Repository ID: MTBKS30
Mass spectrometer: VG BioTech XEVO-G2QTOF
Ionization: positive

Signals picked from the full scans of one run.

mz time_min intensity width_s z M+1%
176.095 0.91 6.4e2 1 - -
293.061 0.92 1.1e3 1 - -
307.043 0.92 1.7e3 1 - -
323.074 0.92 2.0e3 1 1 14
293.065 0.92 1.7e3 1 - -
251.078 0.92 6.5e2 1 - -
335.978 0.92 6.3e2 2 - -
95.050 0.93 1.5e3 3 - -
115.040 0.93 1.4e3 3 - -
231.026 0.93 1.1e3 1 - -
157.012 0.93 9.0e2 1 - -
279.045 0.93 7.4e2 2 - -
448.161 0.93 6.7e2 1 - -
591.991 0.93 6.6e2 1 - -
458.194 0.93 7.8e2 1 - -
175.061 0.93 6.7e2 2 - -
134.082 0.93 2.0e3 5 1 9
70.066 0.93 1.6e3 2 - -
69.035 0.93 1.2e3 2 - -
258.110 0.93 7.4e2 2 - -
153.077 0.93 7.3e2 2 - -
513.131 0.93 6.4e2 1 - -
490.178 0.93 1.3e3 1 1 22
275.994 0.93 1.1e3 3 - -
225.017 0.93 8.2e2 1 - -
83.050 0.93 6.6e2 3 - -
194.075 0.93 6.4e2 3 - -
396.036 0.94 1.4e3 4 - -
157.014 0.94 8.9e2 4 - -
147.023 0.94 7.2e2 1 - -
377.156 0.94 1.1e3 1 - -
444.167 0.94 1.0e3 0 - -
220.082 0.94 9.0e2 3 - -
738.153 0.94 7.4e2 1 - -
161.094 0.94 6.2e2 2 - -
145.050 0.94 1.8e3 4 - -
300.048 0.94 9.2e2 1 - -
346.130 0.94 7.8e2 1 - -
187.003 0.94 6.6e2 3 - -
352.073 0.94 6.2e2 1 - -
325.112 0.94 1.6e3 2 - -
543.132 0.94 1.6e3 2 - -
163.061 0.94 1.1e3 4 - -
97.029 0.94 9.9e2 3 - -
280.105 0.94 6.8e2 2 - -
85.029 0.94 1.6e3 3 - -
576.096 0.94 9.5e2 3 - -
204.088 0.95 1.6e3 4 - -
738.145 0.95 7.0e2 3 - -
131.121 0.95 6.3e2 1 - -
206.103 0.95 1.6e3 2 - -
256.083 0.95 9.0e2 2 - -
272.115 0.95 8.2e2 2 - -
142.123 0.95 1.1e3 2 - -
414.046 0.95 1.0e3 4 - -
167.082 0.95 8.7e2 1 - -
148.097 0.95 8.2e2 2 - -
458.181 0.95 7.8e2 1 - -
228.087 0.95 7.2e2 1 - -
424.146 0.95 2.1e3 3 - -
130.123 0.95 1.1e3 2 - -
175.110 0.95 9.7e2 3 - -
269.151 0.95 8.4e2 1 - -
146.094 0.95 6.3e2 2 - -
444.171 0.95 2.1e3 3 1 22
332.136 0.95 1.6e3 2 - -
172.097 0.95 1.2e3 2 - -
274.105 0.95 1.1e3 2 - -
143.035 0.95 9.4e2 4 - -
136.077 0.95 7.5e2 2 - -
526.206 0.95 7.2e2 1 - -
185.129 0.95 7.0e2 2 - -
166.086 0.95 6.9e2 4 - -
128.108 0.96 1.5e3 3 - -
205.119 0.96 1.4e3 3 - -
294.005 0.96 1.1e3 4 - -
160.134 0.96 1.8e3 2 - -
443.160 0.96 1.4e3 3 - -
346.133 0.96 1.3e3 3 - -
215.140 0.96 1.1e3 2 - -
527.208 0.96 1.2e3 3 - -
150.078 0.96 1.2e3 3 - -
396.150 0.96 1.4e3 2 - -
269.150 0.96 1.1e3 1 - -
381.186 0.96 9.5e2 1 - -
408.149 0.96 7.7e2 2 - -
274.100 0.96 7.6e2 1 - -
460.201 0.96 1.0e3 1 - -
85.048 0.96 8.2e2 3 - -
464.120 0.96 7.5e2 2 1 28
114.055 0.97 7.6e2 3 - -
325.108 0.97 1.2e3 1 - -
527.201 0.97 9.1e2 2 1 28
274.107 0.97 8.2e2 1 - -
114.058 0.97 7.2e2 1 - -
175.106 0.97 6.7e2 1 - -
495.071 0.97 8.4e2 2 - -
527.217 0.97 8.4e2 1 - -
460.207 0.97 1.5e3 3 1 15
426.168 0.97 1.1e3 1 - -
381.191 0.97 1.1e3 1 - -
147.064 0.97 1.0e3 1 - -
348.150 0.97 8.5e2 1 - -
665.121 0.97 7.3e2 1 1 20
157.011 0.97 7.5e2 1 - -
72.081 0.98 8.9e2 3 - -
497.082 0.98 8.9e2 1 - -
133.051 0.98 8.3e2 5 - -
261.038 0.98 8.6e2 3 - -
203.056 0.98 6.3e2 1 - -
460.200 0.99 1.3e3 2 - -
277.035 0.99 1.5e3 2 - -
381.187 0.99 1.1e3 1 1 25
460.190 0.99 7.0e2 3 - -
664.118 0.99 2.0e3 4 - -
343.112 0.99 1.4e3 1 - -
300.049 1.00 2.1e3 5 - -
524.177 1.00 7.4e2 3 - -
605.022 1.00 6.6e2 3 - -
343.116 1.01 1.1e3 1 - -
405.010 1.01 1.1e3 3 - -
277.028 1.01 8.0e2 1 - -
343.114 1.02 9.3e2 2 - -
442.154 1.04 9.5e2 3 - -
405.009 1.04 1.1e3 5 - -
172.061 1.05 8.7e2 4 - -
160.104 1.05 1.0e3 2 - -
202.948 1.08 6.6e2 2 - -
157.016 1.09 8.8e2 1 - -
172.062 1.10 9.3e2 1 - -
189.040 1.10 1.5e3 14 - -
264.111 1.10 9.4e2 1 - -
102.059 1.10 6.3e2 1 - -
205.952 1.11 1.0e3 3 - -
146.083 1.13 7.9e2 5 - -
162.077 1.14 1.2e3 7 - -
205.954 1.14 6.2e2 2 - -
115.041 1.14 8.9e2 3 - -
202.953 1.15 1.1e3 6 - -
146.118 1.15 6.3e2 5 - -
116.072 1.16 1.2e3 4 1 10
143.036 1.18 6.9e2 3 - -
202.954 1.18 9.3e2 2 - -
158.962 1.19 6.4e2 4 - -
146.081 1.19 7.4e2 2 - -
118.087 1.20 1.9e3 3 1 6
246.099 1.21 1.0e3 3 - -
202.953 1.21 9.5e2 4 - -
141.959 1.21 6.2e2 5 - -
264.109 1.23 6.9e2 3 - -
124.040 1.23 6.3e2 3 - -
157.014 1.23 1.5e3 15 - -
263.957 1.23 6.7e2 5 - -
158.962 1.24 6.6e2 5 - -
246.099 1.25 7.9e2 3 - -
335.943 1.25 6.2e2 4 - -
139.004 1.26 1.6e3 8 - -
102.056 1.27 6.4e2 3 - -
111.009 1.28 7.0e2 7 - -
166.089 1.28 7.1e2 1 - -
246.094 1.28 6.5e2 1 - -
264.108 1.29 7.8e2 1 - -
128.108 1.29 9.0e2 2 1 14
189.039 1.29 7.2e2 1 - -
172.062 1.30 8.2e2 2 - -
246.099 1.30 8.5e2 1 - -
189.042 1.30 6.5e2 2 - -
143.090 1.30 8.1e2 4 - -
166.087 1.30 7.3e2 1 - -
160.098 1.31 9.2e2 3 - -
345.129 1.31 9.0e2 1 - -
344.121 1.34 6.6e2 1 - -
263.097 1.34 2.0e3 4 - -
443.160 1.34 9.4e2 2 - -
150.058 1.34 8.5e2 6 - -
160.134 1.34 7.7e2 4 - -
576.090 1.34 1.5e3 4 1 36
576.081 1.35 1.2e3 1 1 45
525.196 1.36 9.1e2 1 - -
578.102 1.36 9.1e2 3 - -
525.187 1.36 1.2e3 3 - -
495.064 1.36 6.3e2 1 - -
443.163 1.37 9.4e2 2 - -
424.149 1.37 6.5e2 1 - -
116.071 1.37 9.4e2 9 - -
265.114 1.37 7.2e2 1 - -
401.187 1.42 6.3e2 1 - -
233.982 1.43 7.3e2 5 - -
162.077 1.43 1.5e3 7 1 13
527.208 1.44 7.4e2 1 - -
580.120 1.44 9.2e2 3 1 40
484.228 1.44 9.1e2 2 1 28
102.055 1.45 1.2e3 6 - -
444.172 1.45 1.1e3 4 1 25
348.147 1.46 8.7e2 3 1 23
444.165 1.46 9.2e2 1 - -
247.101 1.46 1.4e3 6 1 16
497.082 1.46 9.2e2 1 - -
426.009 1.46 6.5e2 2 - -
262.092 1.46 8.5e2 1 - -
167.081 1.46 7.4e2 3 1 9
382.020 1.47 8.9e2 2 - -
262.096 1.47 6.5e2 1 - -
401.192 1.48 1.6e3 6 1 27
484.231 1.48 9.9e2 2 - -
444.177 1.48 9.3e2 1 - -
484.224 1.48 9.7e2 3 - -
393.987 1.51 7.8e2 1 - -
437.973 1.51 7.6e2 3 - -
245.114 1.51 6.7e2 3 - -
111.008 1.52 1.0e3 4 - -
157.014 1.53 1.7e3 5 - -
147.029 1.53 8.1e2 4 - -
393.982 1.54 9.3e2 2 - -
401.193 1.56 6.8e2 1 - -
142.087 1.57 7.3e2 6 - -
401.188 1.60 6.6e2 2 - -
256.128 1.60 6.3e2 3 - -
146.082 1.61 6.7e2 5 - -
256.130 1.63 7.2e2 1 - -
245.114 1.64 1.0e3 4 - -
181.050 1.67 7.0e2 3 - -
141.959 1.68 8.8e2 11 - -
158.962 1.70 1.1e3 11 - -
181.051 1.72 8.3e2 4 - -
130.051 1.73 1.3e3 6 - -
332.135 1.75 2.3e3 3 - -
401.189 1.75 6.8e2 0 - -
188.093 1.76 9.5e2 3 - -
181.053 1.76 7.5e2 1 - -
229.156 1.76 6.5e2 5 - -
101.024 1.78 9.1e2 4 1 14
563.252 1.78 7.6e2 1 - -
136.076 1.78 1.4e3 3 1 16
241.157 1.79 9.4e2 4 - -
420.223 1.80 7.7e2 1 - -
241.154 1.80 8.5e2 1 - -
93.071 1.81 1.0e3 4 - -
188.056 1.82 8.6e2 4 1 11
166.074 1.82 8.8e2 1 - -
186.079 1.82 6.3e2 1 - -
307.084 1.82 1.1e3 7 - -
415.206 1.82 9.8e2 1 1 33
142.051 1.83 1.4e3 7 1 8
241.156 1.85 1.0e3 5 - -
415.216 1.85 6.7e2 1 - -
498.198 1.85 1.0e3 3 - -
269.107 1.85 6.5e2 3 - -
619.216 1.86 8.6e2 1 - -
136.063 1.87 1.0e3 3 - -
206.103 1.87 1.4e3 4 - -
619.208 1.87 8.4e2 1 - -
229.157 1.88 6.4e2 2 - -
122.069 1.89 1.1e3 2 - -
276.109 1.90 7.7e2 3 - -
161.044 1.91 6.5e2 2 - -
116.072 1.91 9.8e2 7 - -
241.159 1.92 8.2e2 1 - -
284.100 1.92 9.2e2 3 - -
308.091 1.93 8.3e2 2 - -
125.024 1.93 1.3e3 4 - -
391.132 1.93 7.7e2 2 - -
341.136 1.93 1.3e3 2 - -
161.046 1.93 7.6e2 2 - -
138.056 1.93 7.3e2 3 - -
171.030 1.93 6.4e2 3 - -
619.215 1.94 1.9e3 4 - -
256.157 1.95 8.2e2 2 - -
620.226 1.95 7.2e2 2 - -
189.096 1.96 2.0e3 4 - -
229.155 1.96 8.6e2 5 - -
229.158 1.97 1.1e3 1 - -
552.177 1.98 1.1e3 1 - -
375.177 1.98 8.6e2 2 - -
197.082 1.99 7.5e2 2 - -
130.967 2.00 6.6e2 9 - -
180.089 2.01 1.4e3 3 - -
204.088 2.01 7.8e2 1 - -
125.066 2.01 8.0e2 5 - -
552.178 2.01 1.8e3 3 - -
150.056 2.01 1.1e3 3 - -
163.040 2.01 9.4e2 4 - -
163.085 2.02 6.3e2 1 - -
464.250 2.02 1.1e3 2 - -
249.125 2.02 7.7e2 2 - -
204.086 2.02 7.7e2 1 - -
153.041 2.05 7.5e2 1 - -
230.105 2.05 7.4e2 2 - -
209.091 2.05 6.4e2 1 - -
371.147 2.05 7.6e2 3 - -
383.146 2.06 1.6e3 2 - -
432.224 2.06 9.2e2 3 - -
209.093 2.07 7.6e2 1 - -
605.223 2.07 6.8e2 1 - -
605.234 2.08 1.5e3 1 - -
172.147 2.08 6.3e2 1 - -
308.199 2.08 7.6e2 3 - -
342.143 2.09 1.4e3 1 - -
166.073 2.09 7.1e2 1 - -
180.089 2.09 8.3e2 4 - -
181.051 2.09 1.9e3 5 - -
605.238 2.09 1.4e3 3 1 34
342.141 2.11 1.5e3 3 - -
153.054 2.11 6.9e2 3 - -
281.114 2.11 1.3e3 3 - -
306.119 2.12 1.0e3 2 - -
341.135 2.13 6.3e2 4 - -
605.231 2.15 1.2e3 1 - -
355.102 2.16 8.4e2 2 - -
190.108 2.17 6.6e2 3 - -
370.247 2.17 6.9e2 1 - -
139.040 2.18 1.8e3 3 1 11
413.190 2.19 1.2e3 1 1 19
253.150 2.19 8.9e2 1 - -
308.201 2.19 1.4e3 1 - -
413.194 2.20 1.4e3 3 - -
253.146 2.21 1.3e3 3 - -
368.103 2.21 1.7e3 3 - -
309.197 2.21 7.0e2 2 - -
125.066 2.22 9.2e2 2 - -
232.098 2.22 8.4e2 3 - -
247.130 2.22 7.6e2 2 - -
158.082 2.22 1.5e3 3 - -
206.049 2.23 1.6e3 3 - -
84.045 2.23 7.0e2 2 - -
309.202 2.23 7.9e2 2 - -
250.130 2.24 9.3e2 3 - -
454.651 2.24 6.5e2 1 - -
167.071 2.25 1.9e3 3 - -
512.214 2.27 1.8e3 2 1 33
168.092 2.27 7.2e2 1 - -
309.201 2.27 7.0e2 2 - -
249.123 2.27 6.7e2 1 - -
103.055 2.28 7.5e2 3 - -
149.060 2.28 2.2e3 3 1 12
183.067 2.29 1.0e3 2 - -
121.066 2.30 9.5e2 4 - -
542.224 2.30 1.6e3 2 - -
304.140 2.30 1.4e3 3 - -
454.647 2.30 1.1e3 5 - -
292.203 2.30 8.2e2 1 - -
182.118 2.30 6.7e2 3 - -
301.610 2.30 1.5e3 4 - -
206.049 2.31 1.6e3 3 - -
413.195 2.32 7.5e2 1 - -
165.056 2.32 6.6e2 5 - -
603.220 2.34 1.4e3 3 1 33
389.156 2.34 8.4e2 1 - -
306.181 2.35 9.0e2 4 1 31
301.613 2.35 7.4e2 2 - -
676.243 2.35 7.2e2 1 1 36
227.104 2.36 1.9e3 3 - -
308.203 2.36 6.4e2 1 - -
389.663 2.36 6.4e2 3 1 17
633.232 2.36 6.5e2 2 - -
676.239 2.37 9.3e2 1 - -
278.608 2.38 1.8e3 4 - -
389.160 2.38 1.5e3 4 2 46
635.250 2.38 7.2e2 5 - -
333.148 2.39 1.0e3 2 - -
190.108 2.39 7.4e2 1 - -
331.079 2.39 7.0e2 2 - -
169.051 2.39 1.3e3 2 - -
322.210 2.39 6.3e2 1 - -
113.060 2.40 1.4e3 2 - -
280.137 2.40 1.2e3 2 - -
137.024 2.40 1.1e3 4 - -
155.035 2.41 2.1e3 4 - -
250.193 2.42 1.0e3 2 - -
235.115 2.42 9.4e2 1 - -
217.160 2.42 7.2e2 3 - -
369.998 2.42 8.4e2 2 - -
322.214 2.42 1.7e3 3 - -
308.197 2.42 6.9e2 3 - -
292.206 2.43 9.0e2 2 - -
158.965 2.43 8.1e2 1 - -
317.104 2.43 6.3e2 1 - -
115.040 2.44 1.8e3 3 - -
221.126 2.44 8.8e2 3 - -
235.116 2.44 8.6e2 2 - -
265.120 2.45 1.1e3 3 - -
177.056 2.45 6.8e2 3 - -
355.151 2.45 7.3e2 3 - -
481.205 2.46 1.2e3 3 - -
605.236 2.46 8.6e2 4 - -
283.168 2.46 7.7e2 1 - -
253.144 2.47 1.3e3 0 - -
350.205 2.48 6.9e2 1 - -
605.246 2.49 7.5e2 1 - -
178.051 2.49 7.6e2 3 - -
350.211 2.49 7.2e2 1 - -
232.099 2.49 2.1e3 3 - -
219.051 2.50 1.1e3 6 - -
277.600 2.50 1.1e3 2 2 40
218.119 2.50 6.7e2 2 1 25
307.166 2.51 8.7e2 3 - -
147.045 2.51 7.3e2 3 - -
397.198 2.51 1.9e3 3 - -
236.149 2.52 1.7e3 2 - -
277.601 2.53 1.1e3 3 2 46
